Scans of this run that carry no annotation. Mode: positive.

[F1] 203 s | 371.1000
91.0571 16
149.0441 31
151.0408 16
167.0547 11
283.0469 12
285.0081 100
299.0598 10
301.0574 16
355.0682 39
371.0989 8

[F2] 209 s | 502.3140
121.0276 100
133.0847 33
239.1656 30
252.2710 31
263.0435 44
361.2717 56
395.0577 53
406.9364 58
409.1044 34
485.1178 91

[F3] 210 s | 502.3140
281.0452 7
361.2667 33
415.1454 21
459.2657 7
466.1903 9
467.3007 8
484.1794 57
485.3850 100
493.1060 10
494.1192 11

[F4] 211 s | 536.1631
149.0442 42
167.0546 15
221.0834 9
223.0626 8
281.0499 59
299.0603 100
341.0161 7
344.9747 24
359.0267 14
415.0343 33

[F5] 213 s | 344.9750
313.2621 3
315.0339 4
327.1398 100
328.1017 10
328.9441 21

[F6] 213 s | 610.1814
149.0443 13
221.0835 27
239.0938 14
281.0501 13
285.0085 32
299.0605 21
355.0685 100
400.9828 10
415.0343 8
418.9932 8

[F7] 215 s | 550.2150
149.0441 36
167.0547 11
184.0724 15
221.0832 100
225.0418 57
239.0936 53
281.0501 21
295.1015 22
299.0606 28
369.1189 11

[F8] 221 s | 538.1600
149.0442 75
167.0548 26
281.0498 60
282.0502 23
283.0470 66
299.0604 87
300.0610 43
301.0576 100
346.9731 33
417.0323 60

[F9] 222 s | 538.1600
281.0350 8
282.0164 5
283.0008 10
505.0921 35
520.0875 10
521.1225 100

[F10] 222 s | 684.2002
149.0441 33
167.0542 15
221.0833 33
225.0418 35
281.0498 15
285.0082 35
299.0607 18
341.0162 50
355.0687 27
359.0268 100

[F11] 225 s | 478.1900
297.1484 4
341.9683 7
370.2286 5
371.1261 20
392.9180 4
445.0529 9
460.1554 27
461.1293 100
462.1053 5
469.4359 6

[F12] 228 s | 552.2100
221.0648 21
223.0615 11
295.0947 10
297.1713 12
369.0648 8
370.1399 8
371.0688 22
445.1155 17
534.1317 18
535.1497 100

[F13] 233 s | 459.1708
322.9095 25
371.3759 14
403.1906 14
415.2289 23
434.3904 16
441.2373 100
442.2611 38
449.9983 16
450.9338 35
452.9697 18

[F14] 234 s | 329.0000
89.0597 23
133.0318 67
133.9937 47
177.0738 33
178.0527 36
222.1062 25
250.9523 46
252.9567 100
310.1329 22
311.1511 47

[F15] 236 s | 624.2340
149.0440 47
167.0544 12
184.0730 24
221.0834 100
225.0418 83
227.0190 12
239.0935 56
281.0498 11
295.1020 33
299.0603 38

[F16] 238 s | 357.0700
91.0570 16
93.0539 4
108.0440 14
268.9941 4
270.9756 8
285.0083 24
286.0090 18
287.0055 100
357.0650 77

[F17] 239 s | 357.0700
245.1440 16
257.2261 9
267.0373 13
268.9963 36
327.2535 11
339.1193 100
340.1180 23
341.0601 10
348.0204 12
348.7774 48

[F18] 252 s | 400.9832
300.1514 37
301.2331 20
341.1832 31
365.3221 16
371.1462 77
382.3308 15
383.2397 100
384.2519 41
386.0070 37
392.7529 83

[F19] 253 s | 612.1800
149.0441 48
221.0833 60
285.0082 100
286.0085 44
287.0053 79
299.0602 39
355.0680 55
356.0682 35
357.0654 87
402.9804 31

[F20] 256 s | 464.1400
90.9943 8
112.8524 8
121.0456 9
176.0989 9
214.1427 9
322.0632 10
404.9388 100
443.1668 9
445.9993 33
454.7233 9

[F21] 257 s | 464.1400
323.2516 6
327.9284 6
415.6834 6
429.3878 10
434.1421 12
435.2205 6
446.1565 54
447.1437 100
454.9894 10
458.7523 13

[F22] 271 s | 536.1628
149.0442 44
167.0547 13
221.0835 9
223.0625 8
281.0498 64
299.0603 100
341.0159 8
344.9746 25
359.0267 16
415.0343 35

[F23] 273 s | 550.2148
149.0441 60
167.0548 21
184.0727 6
209.0099 6
221.0833 100
225.0418 75
239.0937 55
281.0484 18
299.0597 31
519.3930 6

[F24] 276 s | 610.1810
149.0441 13
221.0833 24
239.0938 13
281.0498 12
285.0083 35
299.0605 19
355.0681 100
400.9828 9
415.0340 8
418.9939 6

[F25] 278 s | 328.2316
90.0627 20
98.9837 14
133.0853 60
134.0887 38
170.0016 30
268.9772 98
294.9926 10
310.0393 100
311.0230 8
328.2271 14

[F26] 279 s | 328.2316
132.9979 14
134.0288 9
177.1332 6
178.0662 6
222.1213 6
251.9998 5
252.9394 5
281.1104 6
310.1341 16
311.1610 100

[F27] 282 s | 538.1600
149.0442 69
281.0500 56
282.0504 24
283.0472 52
299.0603 87
300.0611 41
301.0576 100
346.9723 33
417.0327 59
521.9150 30

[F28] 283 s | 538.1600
281.0497 8
282.0835 5
283.0166 11
505.0953 41
520.2285 13
521.1469 100

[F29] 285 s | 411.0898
337.2705 9
365.2097 8
369.1101 43
375.1574 10
383.2316 10
392.2237 17
393.2020 100
394.1539 34
402.0506 9
402.9631 21

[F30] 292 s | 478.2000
221.0486 5
369.0885 5
371.1226 16
443.1738 6
445.2279 5
448.2300 9
460.1356 35
461.1599 100
462.0075 7
468.9398 4

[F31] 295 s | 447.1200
119.1080 3
174.8938 3
343.0209 4
417.3293 8
429.2520 17
430.2222 12
431.1090 100

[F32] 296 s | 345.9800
108.0439 46
151.0723 4
179.0676 3
268.9770 27
270.9564 10
310.0395 28
328.0495 100

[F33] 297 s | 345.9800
108.0564 3
179.1098 3
239.1049 4
302.0954 4
327.2112 14
328.0826 100
329.1869 20
338.2022 3

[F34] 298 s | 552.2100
221.0230 16
223.0615 8
295.1248 10
297.1345 10
369.0860 8
371.0993 23
445.1982 16
534.2524 34
535.1714 100
543.0110 8

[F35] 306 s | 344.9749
285.1785 4
299.1476 4
300.1251 3
301.0936 4
317.9318 4
326.1970 16
327.1243 100
328.1585 91
328.9738 16
336.4010 3

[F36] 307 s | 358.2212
238.1030 3
299.0665 11
317.0495 6
317.8740 7
340.1163 18
341.2133 100
349.0530 4

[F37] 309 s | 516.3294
379.8538 61
416.4186 14
417.2471 20
430.8766 33
473.3037 22
481.2047 17
486.2655 16
498.1527 70
499.2265 100
507.5153 20

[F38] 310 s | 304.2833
191.0159 57
209.9276 13
210.9455 75
228.9496 100
256.2890 18
258.0971 11
262.9825 20
263.9897 16
286.1701 79
287.0397 85

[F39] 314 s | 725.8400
684.8056 100
702.7430 22
708.7270 21

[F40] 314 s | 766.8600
652.5847 11
653.2327 7
672.9323 11
690.9049 6
706.7537 27
725.8463 100
743.9837 8
748.7626 21
749.7908 72
750.5886 11

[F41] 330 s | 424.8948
158.8817 100
310.9647 8
330.8049 11
383.7584 11
395.0915 4
406.0938 11
407.0765 19
408.0743 5
415.8672 3

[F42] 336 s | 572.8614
459.0305 42
478.8929 50
513.2290 13
515.7974 13
531.8781 37
543.2998 25
554.7108 100
555.5265 86
556.3815 19
564.0907 17

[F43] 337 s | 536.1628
149.0442 43
167.0547 15
221.0833 10
223.0627 9
281.0499 64
299.0604 100
344.9747 24
359.0268 15
395.8560 13
415.0345 35

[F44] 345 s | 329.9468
252.0013 6
253.0502 5
254.0037 6
286.1203 4
288.9157 59
306.9198 5
311.2660 39
312.0663 100
312.9598 28
321.2198 9

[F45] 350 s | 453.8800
359.8571 12
435.2620 4
436.7879 100
437.8647 4

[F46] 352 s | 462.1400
197.9513 26
268.9215 40
274.8798 37
291.9378 63
292.8900 44
362.9073 43
386.8756 37
402.9613 81
404.9415 100
444.0253 54

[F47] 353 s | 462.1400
347.9041 9
367.8773 37
385.9257 8
402.9295 7
420.8600 37
427.1927 9
438.9374 5
444.0065 39
445.0291 100
445.8908 6

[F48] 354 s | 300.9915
195.1057 15
199.0961 16
201.1181 15
217.1256 13
227.1398 16
255.2757 22
265.2519 13
282.3540 19
283.1051 100
284.1902 49

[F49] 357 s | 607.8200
493.2700 3
494.1330 6
566.8021 3
589.3295 8
590.7493 100
591.4509 13

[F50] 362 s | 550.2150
149.0440 50
167.0547 17
184.0727 19
221.0829 100
225.0414 63
239.0935 54
281.0509 23
285.0054 7
295.1006 9
299.0608 41

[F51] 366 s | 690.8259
158.8963 14
554.9001 26
577.0265 26
596.8658 100
608.6098 8
647.1238 8
665.9619 9
672.3997 12
673.1712 75
674.1184 20

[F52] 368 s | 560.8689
158.8924 100
424.9300 20
447.1032 33
466.9128 40
516.8153 17
519.9191 20
542.3201 34
543.2264 96
544.0366 63
551.7821 27

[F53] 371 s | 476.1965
133.0851 12
221.0827 16
225.0421 12
238.0486 18
264.8877 51
282.8986 65
358.8742 31
376.8848 100
394.8932 22
400.8498 32

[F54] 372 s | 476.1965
362.0337 6
369.0797 18
381.9807 8
420.1986 12
434.8438 44
441.1934 13
443.1908 5
452.7802 7
458.0901 12
459.1491 100

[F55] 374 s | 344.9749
250.8746 12
285.0523 4
288.2862 4
289.0200 5
299.2209 4
326.1518 20
327.0899 100
328.1287 19
328.9325 12
336.0418 4

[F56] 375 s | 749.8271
636.0478 30
706.2415 18
708.8309 100
726.9532 22
731.5621 62
732.1892 98
732.9151 98
737.5231 22
740.5229 16
741.5620 18

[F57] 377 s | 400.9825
299.1721 11
300.1090 21
327.1951 12
340.9546 14
359.9915 17
371.2446 29
382.3060 16
383.1356 100
384.1555 39
385.9851 26

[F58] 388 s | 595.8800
481.8414 7
502.1402 5
554.8416 100
561.3529 5
572.8840 15
577.2571 9
578.2310 38
578.9725 51
587.3944 4

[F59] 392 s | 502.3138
361.3374 29
388.1239 10
415.1703 12
460.7815 61
461.8809 50
478.8234 10
480.0089 13
484.2262 60
485.2337 100
485.9438 15

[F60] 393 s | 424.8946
158.9307 100
310.2231 3
311.1240 4
330.9488 12
350.0914 4
383.8047 9
389.2182 4
406.1350 28
407.1392 38
408.0818 8

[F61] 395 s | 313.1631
195.0992 100
237.0961 3
255.1221 18
271.0836 5
295.0223 39

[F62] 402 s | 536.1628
149.0443 51
167.0547 17
221.0835 10
223.0627 8
281.0500 61
299.0605 100
344.9748 36
359.0269 13
415.0345 12
520.9157 14

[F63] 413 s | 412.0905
298.0456 21
323.2101 29
330.0090 15
337.2832 17
340.2064 16
366.3103 13
370.8443 14
384.1742 13
394.2096 100
395.1625 87

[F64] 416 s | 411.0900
297.1113 23
316.9515 9
337.3118 8
365.1944 11
369.2547 14
369.9806 17
392.3260 12
393.1811 100
394.0801 81
402.7836 12

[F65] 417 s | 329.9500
163.0945 6
226.1874 7
254.0175 9
284.1701 11
288.8984 54
295.0858 6
306.9493 6
311.1676 89
312.0844 100
313.0677 84

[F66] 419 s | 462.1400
348.1196 5
368.0137 10
402.1437 5
403.0383 6
420.9400 8
427.0681 26
432.2392 5
444.2191 57
445.0963 100
445.7574 4

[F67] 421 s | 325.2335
165.0559 7
209.0225 9
211.0826 35
230.8973 3
233.1265 4
255.1221 100
279.1343 5
307.1214 12
308.1005 4

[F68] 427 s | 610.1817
149.0442 12
221.0830 26
239.0938 13
281.0498 15
285.0081 34
299.0601 19
355.0679 100
400.9825 9
415.0338 9
418.9927 6

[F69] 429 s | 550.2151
220.9995 32
295.0768 18
369.0735 32
436.1281 8
443.0405 15
515.2858 9
517.1500 5
532.3604 30
533.1984 100
541.3617 6

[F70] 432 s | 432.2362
318.9247 13
320.9140 99
321.9260 15
322.9184 64
344.0562 20
374.1846 23
397.1782 12
402.2465 24
414.1711 71
415.2002 100

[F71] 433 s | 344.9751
285.1613 4
288.2571 6
289.2106 5
299.1939 4
309.2123 6
315.0002 4
326.1290 19
327.1147 100
328.1237 15
328.9624 12

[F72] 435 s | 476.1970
362.0579 4
364.1645 4
369.0846 20
419.2096 9
420.2296 39
434.8797 7
443.1823 4
445.2245 30
458.1381 20
459.1491 100

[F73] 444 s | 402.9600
270.3370 13
283.2868 27
309.0163 12
347.0811 13
367.2735 17
384.2281 34
385.1638 100
386.0802 30
387.9380 35
394.4816 13

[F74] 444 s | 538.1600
149.0441 51
281.0499 30
283.0470 34
299.0600 58
300.0601 20
301.0573 54
460.9485 100
478.9580 24
521.9155 70
522.9132 45

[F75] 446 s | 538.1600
281.1032 6
283.0315 8
477.9748 9
496.8526 12
505.1700 26
519.4261 7
520.1876 32
521.1415 100
521.9620 6
529.4544 4

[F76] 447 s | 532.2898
445.2825 35
490.7934 27
497.3002 31
501.3466 24
502.2993 54
504.3741 28
514.1334 93
515.1163 100
516.1841 24
523.1679 43

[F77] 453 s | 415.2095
91.0524 3
119.0301 100
126.9904 7
133.0083 6
247.1240 3
277.0751 8
279.0710 3
295.0778 27
397.1398 16

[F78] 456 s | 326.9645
133.0068 7
233.1230 10
251.0187 78
256.1814 12
269.2173 14
281.1612 20
283.2195 8
297.0118 7
308.3590 14
309.1230 100

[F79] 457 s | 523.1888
409.0317 7
438.1480 9
443.1339 24
463.1186 7
467.0615 15
481.8904 8
488.2636 21
504.2840 13
505.1477 73
506.1308 100

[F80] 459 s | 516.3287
455.8309 25
460.3448 10
474.9275 49
475.9097 25
481.2612 24
486.2710 15
498.4402 83
499.3440 100
506.4081 10
507.4748 18

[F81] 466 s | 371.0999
91.0571 14
149.0443 28
165.0876 45
166.0921 17
233.1499 21
285.0083 100
301.0566 20
301.1161 25
343.0695 18
355.0683 35

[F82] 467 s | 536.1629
149.0442 45
167.0547 13
221.0832 11
223.0626 8
281.0500 61
299.0604 100
344.9746 23
359.0269 14
415.0343 35
520.9160 32

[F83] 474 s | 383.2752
165.0914 29
209.0646 25
247.1721 13
269.1854 100
313.1702 51
337.2528 7
365.1935 9

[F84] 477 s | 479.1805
119.0364 100
251.0949 72
279.0770 50
343.1714 12
361.0652 56
397.1558 51
418.8543 11
449.2437 11
461.0984 91
462.0570 41

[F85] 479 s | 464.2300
321.2924 15
339.2212 71
382.2250 24
404.0619 11
408.1729 15
418.2453 10
422.9563 13
429.2826 15
446.1956 100
447.1207 96

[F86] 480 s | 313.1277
148.9972 30
195.0301 9
239.1146 6
252.9852 9
257.1688 10
267.1176 9
269.0325 9
277.1479 10
295.0870 100
296.0991 4

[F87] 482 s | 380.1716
107.9665 14
180.9795 11
198.9877 8
242.9545 11
255.0257 10
265.1758 32
286.0682 11
299.0161 100
309.2024 42
374.9260 12

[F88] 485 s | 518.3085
377.2636 18
431.1838 34
442.1402 74
455.2800 22
476.7463 19
477.7936 27
483.2049 25
500.1998 95
501.1907 100
507.0508 23

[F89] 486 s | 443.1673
119.0487 67
132.9921 25
158.8963 20
221.0424 12
279.0795 21
293.0406 24
309.0735 31
402.0360 18
413.2032 35
425.1792 100

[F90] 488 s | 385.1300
165.0877 100
166.0801 8
166.0921 41
202.9614 11
209.1137 11
210.1179 9
220.9717 25
248.1691 9
269.1711 24
270.1744 38

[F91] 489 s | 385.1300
165.0775 3
220.9746 11
269.1807 6
270.1834 13
303.0651 100
314.1793 7
367.2198 5

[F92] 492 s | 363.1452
151.0719 12
233.1495 12
251.0457 100
269.0799 13
281.1710 9
293.0836 9
293.1707 13
307.1079 78
317.2071 9
344.9748 65

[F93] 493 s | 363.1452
247.0377 17
265.1335 9
293.1883 10
307.0881 82
317.2115 15
327.0348 24
328.9934 7
335.2147 8
345.0929 100
346.0748 13

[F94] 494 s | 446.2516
119.0212 100
132.9748 8
150.9913 25
251.0980 8
279.0734 20
327.0582 17
413.1868 16
429.1565 21
430.1642 7
431.0937 23

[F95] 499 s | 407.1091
242.7894 6
293.0740 4
324.9954 100
337.2165 5
351.2547 8
361.2828 5
371.1905 7
389.1796 55
390.1252 8
398.0547 10

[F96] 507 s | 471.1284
119.0775 13
371.2295 19
401.2017 25
415.1309 12
435.1153 12
441.2366 55
443.2745 11
452.4315 13
453.2200 100
454.1876 32

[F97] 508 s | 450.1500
393.0660 37
394.0764 100
395.0823 4
432.2116 4
433.1901 18

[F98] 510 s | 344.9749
241.1640 9
285.1504 11
289.1694 11
299.2522 9
309.1491 10
317.2167 8
326.3420 20
327.1456 100
328.1381 15
328.9592 10

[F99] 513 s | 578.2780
239.2346 16
265.2256 17
497.2938 16
515.3235 9
525.2609 12
543.1825 100
560.2224 41
561.2177 59
569.2884 15
570.0225 10

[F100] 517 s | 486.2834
336.1131 13
351.9604 13
399.1978 17
413.2444 15
451.2487 17
468.2523 100
469.1585 93
470.2577 11
477.0209 17
477.8373 12

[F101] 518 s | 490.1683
119.0950 37
396.2036 14
413.1527 49
414.2805 14
431.2198 63
444.1826 39
455.2710 18
472.2338 100
473.2882 92
481.4287 23

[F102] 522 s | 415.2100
119.0303 100
126.9659 7
132.9881 6
247.0146 3
277.0849 8
279.0708 4
295.0745 28
313.1145 4
397.1974 19

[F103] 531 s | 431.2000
119.0117 99
134.9991 16
223.0723 23
251.0829 31
267.0713 17
279.0641 12
311.0617 21
318.9854 12
320.8635 11
413.1729 100

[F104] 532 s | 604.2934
265.1056 6
467.1695 6
469.2209 8
485.2017 12
513.1982 57
531.1566 13
543.2124 8
569.2599 100
586.4008 18
587.2583 55

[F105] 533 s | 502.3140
361.2908 44
409.0500 9
429.1341 26
458.3192 12
467.2307 16
472.3212 24
484.2062 83
485.2675 100
492.9829 17
493.7711 17

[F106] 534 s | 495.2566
218.9991 4
221.0342 27
277.1585 6
327.1069 6
347.1742 6
377.1616 8
395.1965 100
439.2192 5
477.1995 89
478.1594 6

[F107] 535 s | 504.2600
173.0427 29
337.1479 9
431.3054 6
444.1898 10
448.2590 9
451.2174 27
469.2175 61
486.2351 29
487.2063 100
495.7319 7

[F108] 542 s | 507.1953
427.1631 52
451.1318 4
471.5624 4
472.2392 11
489.2874 19
490.1946 100

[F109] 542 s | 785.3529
184.0724 12
355.1344 11
395.1651 12
413.1757 22
453.2065 14
541.2225 23
581.2540 16
599.2643 20
639.2960 11
785.3521 100

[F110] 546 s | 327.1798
98.9839 16
135.0798 94
173.0953 10
175.0746 12
197.1528 11
207.1008 100
215.0462 11
235.0956 80
253.1059 54
271.1081 14

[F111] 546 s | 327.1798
197.1124 9
235.0717 4
250.9703 7
253.0535 100
271.0730 34
309.1385 29

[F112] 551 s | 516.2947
375.2870 15
429.1955 20
459.3369 24
460.2850 47
470.3238 15
473.3072 13
481.2159 40
498.2951 91
499.2642 100
507.4111 24

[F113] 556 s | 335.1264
213.1449 5
233.0586 3
241.0684 100
265.1363 14
289.1703 4
299.1585 4
307.1373 4
317.1334 28
318.1861 3

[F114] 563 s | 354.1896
103.0574 12
149.0680 6
175.0395 10
191.0611 100
265.1514 44
280.1728 5
318.1874 15
319.1637 12
336.2050 80
337.1629 43

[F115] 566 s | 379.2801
233.1972 4
265.1430 100
303.2868 12
309.1630 59
323.1542 5
333.2185 16
343.1593 7
349.2348 10
361.1758 44
362.2013 15

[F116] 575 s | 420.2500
291.0398 41
402.2285 27
403.1895 100

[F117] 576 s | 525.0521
433.0849 33
465.2924 7
469.2604 12
479.3086 10
481.2654 9
489.3155 15
490.3113 10
506.3069 41
507.2949 100
508.2440 49

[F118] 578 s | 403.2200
201.0457 36
202.0437 32
203.0475 37
209.0664 7
313.1120 19
329.1051 11
330.1472 26
331.1160 100
385.1568 47
386.1041 9

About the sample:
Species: Homo sapiens
Mass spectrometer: LTQ Orbitrap Velos
Preparation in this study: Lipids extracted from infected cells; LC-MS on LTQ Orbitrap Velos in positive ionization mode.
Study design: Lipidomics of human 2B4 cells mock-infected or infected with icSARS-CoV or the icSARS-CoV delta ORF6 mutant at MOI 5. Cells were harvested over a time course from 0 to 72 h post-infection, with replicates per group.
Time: 24 h post-infection
Material: cells
Treatment: mock infection
Strain: 2B4
Dose: MOI 5
Method: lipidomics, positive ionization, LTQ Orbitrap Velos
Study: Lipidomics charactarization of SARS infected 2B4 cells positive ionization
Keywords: proteomics
MassIVE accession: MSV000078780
